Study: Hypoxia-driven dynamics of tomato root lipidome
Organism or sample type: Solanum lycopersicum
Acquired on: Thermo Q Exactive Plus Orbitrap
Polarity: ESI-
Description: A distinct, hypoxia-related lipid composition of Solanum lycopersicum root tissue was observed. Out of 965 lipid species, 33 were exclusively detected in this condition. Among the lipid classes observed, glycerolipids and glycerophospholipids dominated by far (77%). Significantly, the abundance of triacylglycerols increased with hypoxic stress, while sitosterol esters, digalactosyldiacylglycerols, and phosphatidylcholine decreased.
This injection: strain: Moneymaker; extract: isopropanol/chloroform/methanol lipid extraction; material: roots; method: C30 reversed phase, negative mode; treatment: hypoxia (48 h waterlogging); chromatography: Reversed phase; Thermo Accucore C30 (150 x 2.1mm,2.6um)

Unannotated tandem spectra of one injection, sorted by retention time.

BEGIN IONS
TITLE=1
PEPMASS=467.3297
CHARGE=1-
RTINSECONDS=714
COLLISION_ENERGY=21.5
51.9240 2
51.9266 5
102.8475 1
257.2032 1
316.6598 1
417.7539 1
423.3409 10
467.3298 100
END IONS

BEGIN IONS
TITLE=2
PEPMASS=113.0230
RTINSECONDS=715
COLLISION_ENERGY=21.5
68.9942 100
END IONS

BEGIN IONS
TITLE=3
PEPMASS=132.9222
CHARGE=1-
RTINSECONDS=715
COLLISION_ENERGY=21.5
100.9320 5
115.9193 100
116.9195 5
132.9222 20
END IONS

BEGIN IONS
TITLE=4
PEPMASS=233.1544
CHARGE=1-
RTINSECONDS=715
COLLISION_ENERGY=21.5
82.1147 1
83.0486 2
103.9984 1
160.8076 1
190.0777 1
233.1543 100
END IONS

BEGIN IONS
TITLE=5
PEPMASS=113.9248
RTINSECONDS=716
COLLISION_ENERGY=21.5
54.9989 4
68.9942 100
69.9976 88
97.9298 9
113.9248 56
END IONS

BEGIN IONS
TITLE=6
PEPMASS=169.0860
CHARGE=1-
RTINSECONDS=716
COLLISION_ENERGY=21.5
100.8988 6
125.0958 100
169.0858 31
END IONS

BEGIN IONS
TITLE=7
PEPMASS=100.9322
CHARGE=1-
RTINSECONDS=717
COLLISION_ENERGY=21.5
73.1061 2
100.9321 100
END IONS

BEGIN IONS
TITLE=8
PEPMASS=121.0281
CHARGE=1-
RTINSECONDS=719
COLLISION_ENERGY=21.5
52.1256 4
71.1595 16
95.4503 4
121.0283 100
END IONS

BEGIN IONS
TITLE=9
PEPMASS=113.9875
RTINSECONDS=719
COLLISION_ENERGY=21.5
68.9943 100
69.9975 85
95.0044 6
113.9877 24
END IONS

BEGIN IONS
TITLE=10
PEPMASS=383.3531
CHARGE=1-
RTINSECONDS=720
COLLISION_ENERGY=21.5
337.3471 1
383.3531 100
END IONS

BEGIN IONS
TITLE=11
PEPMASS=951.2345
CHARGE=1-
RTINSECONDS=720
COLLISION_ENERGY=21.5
74.9890 5
91.0206 89
149.0074 5
165.0399 100
175.1741 4
223.0277 50
239.0591 39
297.0461 9
416.9895 5
544.0698 5
786.8889 5
END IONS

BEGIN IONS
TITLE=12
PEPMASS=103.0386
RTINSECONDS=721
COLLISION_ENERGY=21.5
57.0330 100
59.0488 31
103.0385 58
END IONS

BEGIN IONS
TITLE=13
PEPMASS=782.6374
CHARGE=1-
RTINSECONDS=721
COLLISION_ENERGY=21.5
722.6169 100
END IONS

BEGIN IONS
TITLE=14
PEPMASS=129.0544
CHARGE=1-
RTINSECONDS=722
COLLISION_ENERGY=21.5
70.2653 62
70.2696 100
85.0280 22
90.6201 19
129.0540 31
END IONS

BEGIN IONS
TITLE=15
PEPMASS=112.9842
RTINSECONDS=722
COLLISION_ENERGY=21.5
68.9942 100
112.9842 11
END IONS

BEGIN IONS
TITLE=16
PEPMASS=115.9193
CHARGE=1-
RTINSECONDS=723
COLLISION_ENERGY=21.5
99.9243 9
112.8559 1
115.9193 100
END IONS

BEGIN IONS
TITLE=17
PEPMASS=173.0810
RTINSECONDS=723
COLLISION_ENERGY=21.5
94.8674 7
111.0802 47
129.0533 8
173.0809 100
END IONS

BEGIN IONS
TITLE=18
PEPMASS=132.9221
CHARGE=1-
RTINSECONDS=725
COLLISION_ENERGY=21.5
100.9322 6
115.9193 100
132.9221 20
END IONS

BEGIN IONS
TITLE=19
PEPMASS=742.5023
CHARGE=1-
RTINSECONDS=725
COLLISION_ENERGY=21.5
68.9597 49
255.2326 23
279.2010 3
279.2329 88
280.2368 11
281.2439 9
282.2410 3
391.2227 3
480.2759 4
742.5045 100
END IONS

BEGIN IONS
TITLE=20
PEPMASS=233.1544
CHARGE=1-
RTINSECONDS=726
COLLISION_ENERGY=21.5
70.8895 3
70.8937 5
188.9431 2
233.1543 100
END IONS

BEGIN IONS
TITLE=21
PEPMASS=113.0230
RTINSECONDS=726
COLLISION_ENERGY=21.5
68.9942 100
END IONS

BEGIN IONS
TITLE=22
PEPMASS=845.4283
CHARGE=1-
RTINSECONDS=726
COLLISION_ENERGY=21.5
93.9391 6
171.8148 4
189.1506 5
296.2720 5
754.3864 9
827.4111 7
845.4227 100
END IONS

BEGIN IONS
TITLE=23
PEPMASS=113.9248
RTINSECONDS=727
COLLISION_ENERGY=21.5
68.9942 95
69.9975 100
113.9248 81
END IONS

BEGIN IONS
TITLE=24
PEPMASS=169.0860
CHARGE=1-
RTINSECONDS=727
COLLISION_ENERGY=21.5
71.0794 7
104.1414 7
123.0785 7
125.0598 9
125.0958 100
169.0862 37
END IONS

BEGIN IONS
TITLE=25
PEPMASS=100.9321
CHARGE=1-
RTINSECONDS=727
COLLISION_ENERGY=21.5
71.1583 8
71.1625 5
89.8386 2
100.9322 100
END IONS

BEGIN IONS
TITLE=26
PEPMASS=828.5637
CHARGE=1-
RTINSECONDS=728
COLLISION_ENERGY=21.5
92.0654 6
96.0160 1
112.9841 5
241.0117 3
241.2185 1
279.2333 2
280.2362 2
288.2927 2
377.2097 4
539.2601 3
568.1880 1
644.1033 2
768.5425 3
828.5629 100
END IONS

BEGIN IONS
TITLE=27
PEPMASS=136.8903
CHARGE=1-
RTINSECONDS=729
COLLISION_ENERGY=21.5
59.9205 5
70.0303 61
93.0331 20
93.0447 8
136.8904 100
END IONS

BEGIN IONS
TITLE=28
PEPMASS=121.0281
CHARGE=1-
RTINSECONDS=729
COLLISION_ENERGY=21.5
51.0399 4
52.0340 4
53.0745 5
68.9518 4
83.1055 5
83.9548 5
93.1212 4
121.0282 100
END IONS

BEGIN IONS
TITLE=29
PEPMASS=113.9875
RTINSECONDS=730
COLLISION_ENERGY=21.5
68.9942 100
69.9975 85
97.9304 8
113.9877 15
END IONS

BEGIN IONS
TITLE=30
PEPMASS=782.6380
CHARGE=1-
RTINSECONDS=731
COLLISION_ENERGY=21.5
722.6167 100
END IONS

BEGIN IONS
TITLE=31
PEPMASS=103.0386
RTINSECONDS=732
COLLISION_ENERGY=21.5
57.0332 100
57.0354 15
57.0678 17
73.0113 19
103.0387 67
END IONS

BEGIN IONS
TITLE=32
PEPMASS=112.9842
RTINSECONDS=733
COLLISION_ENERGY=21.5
68.9942 100
112.9842 10
END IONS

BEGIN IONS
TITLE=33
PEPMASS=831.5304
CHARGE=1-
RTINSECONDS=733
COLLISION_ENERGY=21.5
136.9129 2
282.1470 2
613.9819 2
737.3852 2
831.5309 100
END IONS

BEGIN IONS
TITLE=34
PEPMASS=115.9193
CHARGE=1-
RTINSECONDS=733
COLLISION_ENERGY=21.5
73.0279 1
99.9243 10
115.9193 100
END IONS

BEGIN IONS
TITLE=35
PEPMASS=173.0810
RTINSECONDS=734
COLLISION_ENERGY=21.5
59.0122 12
60.9706 7
111.0801 57
155.0999 7
173.0809 100
END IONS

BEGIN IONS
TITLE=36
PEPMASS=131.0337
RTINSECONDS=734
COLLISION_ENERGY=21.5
85.0644 65
87.0436 82
99.9241 39
110.0787 26
113.9248 100
131.0337 58
END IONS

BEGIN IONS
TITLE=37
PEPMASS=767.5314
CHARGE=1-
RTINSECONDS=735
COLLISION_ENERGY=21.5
57.0442 4
63.0562 3
89.8760 3
125.0672 4
129.1076 3
154.2001 4
173.0617 4
208.2038 4
219.2514 8
255.2324 19
270.7341 4
279.2339 13
511.2920 14
767.5322 100
END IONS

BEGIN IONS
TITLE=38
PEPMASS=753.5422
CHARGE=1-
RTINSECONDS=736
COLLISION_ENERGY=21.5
69.0638 43
69.0680 67
74.0584 6
77.9101 5
152.9958 7
241.2173 16
288.2929 11
377.2093 57
395.2205 13
424.2863 18
490.8061 5
639.3132 5
666.5096 100
753.5433 30
END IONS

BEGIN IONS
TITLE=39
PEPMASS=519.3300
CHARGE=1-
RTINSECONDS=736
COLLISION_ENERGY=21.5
68.9942 8
77.8802 5
112.9842 100
125.0737 5
490.0215 6
END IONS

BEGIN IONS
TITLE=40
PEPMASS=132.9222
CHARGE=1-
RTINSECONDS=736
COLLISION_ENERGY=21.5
100.9322 7
115.9193 100
116.9194 4
132.9223 19
END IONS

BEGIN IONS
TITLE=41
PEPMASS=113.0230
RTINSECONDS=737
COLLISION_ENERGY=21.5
68.9942 100
END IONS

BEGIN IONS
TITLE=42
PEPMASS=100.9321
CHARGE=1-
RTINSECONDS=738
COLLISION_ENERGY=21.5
70.8736 14
100.9320 100
END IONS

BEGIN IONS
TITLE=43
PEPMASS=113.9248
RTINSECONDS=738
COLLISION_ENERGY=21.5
68.9942 100
69.9976 90
70.8933 26
70.8990 6
96.0637 5
113.9247 72
END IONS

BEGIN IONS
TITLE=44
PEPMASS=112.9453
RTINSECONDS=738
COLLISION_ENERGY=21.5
68.9942 100
END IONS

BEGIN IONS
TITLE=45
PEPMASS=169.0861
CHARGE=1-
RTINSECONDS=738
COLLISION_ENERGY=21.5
53.0066 10
60.9665 8
125.0959 100
147.9140 11
169.0862 38
END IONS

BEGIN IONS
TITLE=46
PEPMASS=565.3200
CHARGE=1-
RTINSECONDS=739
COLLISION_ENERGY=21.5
100.9320 25
115.9192 41
158.9743 100
207.1917 7
END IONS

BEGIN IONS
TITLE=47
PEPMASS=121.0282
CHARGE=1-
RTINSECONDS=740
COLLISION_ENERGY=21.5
56.3097 4
58.5623 3
59.8655 4
64.7561 4
68.6014 4
71.1614 20
111.2835 4
121.0282 100
END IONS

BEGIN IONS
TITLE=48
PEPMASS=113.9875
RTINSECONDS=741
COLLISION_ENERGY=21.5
68.9942 100
69.9976 98
113.9875 23
END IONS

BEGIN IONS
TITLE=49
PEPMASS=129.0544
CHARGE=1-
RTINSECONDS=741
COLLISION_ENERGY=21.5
59.5475 18
71.1601 100
80.8534 18
93.6700 24
129.0545 25
END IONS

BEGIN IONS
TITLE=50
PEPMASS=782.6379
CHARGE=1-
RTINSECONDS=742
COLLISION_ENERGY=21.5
722.6168 100
END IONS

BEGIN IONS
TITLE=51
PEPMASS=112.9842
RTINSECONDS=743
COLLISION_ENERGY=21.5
68.9942 100
112.9842 11
END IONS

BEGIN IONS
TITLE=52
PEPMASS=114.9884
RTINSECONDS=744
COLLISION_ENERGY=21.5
53.0954 9
68.9942 74
71.1585 35
71.1627 21
99.9242 100
101.8449 8
END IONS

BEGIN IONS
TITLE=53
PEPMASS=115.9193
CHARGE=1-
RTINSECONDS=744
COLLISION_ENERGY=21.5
99.9243 10
115.9193 100
END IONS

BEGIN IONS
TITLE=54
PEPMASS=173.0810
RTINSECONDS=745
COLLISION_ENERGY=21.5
99.9243 14
111.0802 59
115.9195 15
116.9271 15
173.0808 100
END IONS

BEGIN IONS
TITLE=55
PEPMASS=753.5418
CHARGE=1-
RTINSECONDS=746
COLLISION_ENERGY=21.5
74.0586 6
78.9575 5
152.9944 8
241.2171 18
288.2923 7
377.2097 57
395.2208 13
424.2853 15
666.5100 100
753.5423 25
END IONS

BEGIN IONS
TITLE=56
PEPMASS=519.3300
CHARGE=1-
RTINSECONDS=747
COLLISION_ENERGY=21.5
68.9940 9
87.9005 6
89.9738 6
94.9798 5
112.9842 100
167.0236 6
193.2278 6
238.7359 6
490.1758 8
END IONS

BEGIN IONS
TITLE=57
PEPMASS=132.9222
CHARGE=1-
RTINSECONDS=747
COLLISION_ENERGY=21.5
100.9320 6
115.9193 100
116.9192 4
132.9221 18
END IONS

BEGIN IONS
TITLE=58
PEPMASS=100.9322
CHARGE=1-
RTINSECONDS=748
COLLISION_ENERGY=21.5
65.9422 2
74.8915 2
81.8669 2
100.9321 100
END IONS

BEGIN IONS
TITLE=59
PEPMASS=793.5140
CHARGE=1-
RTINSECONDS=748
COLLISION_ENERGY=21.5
125.1249 3
431.3663 3
431.9133 3
492.5091 3
704.8193 3
793.5152 100
END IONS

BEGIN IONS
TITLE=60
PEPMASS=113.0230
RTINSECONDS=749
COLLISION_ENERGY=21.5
68.9942 100
END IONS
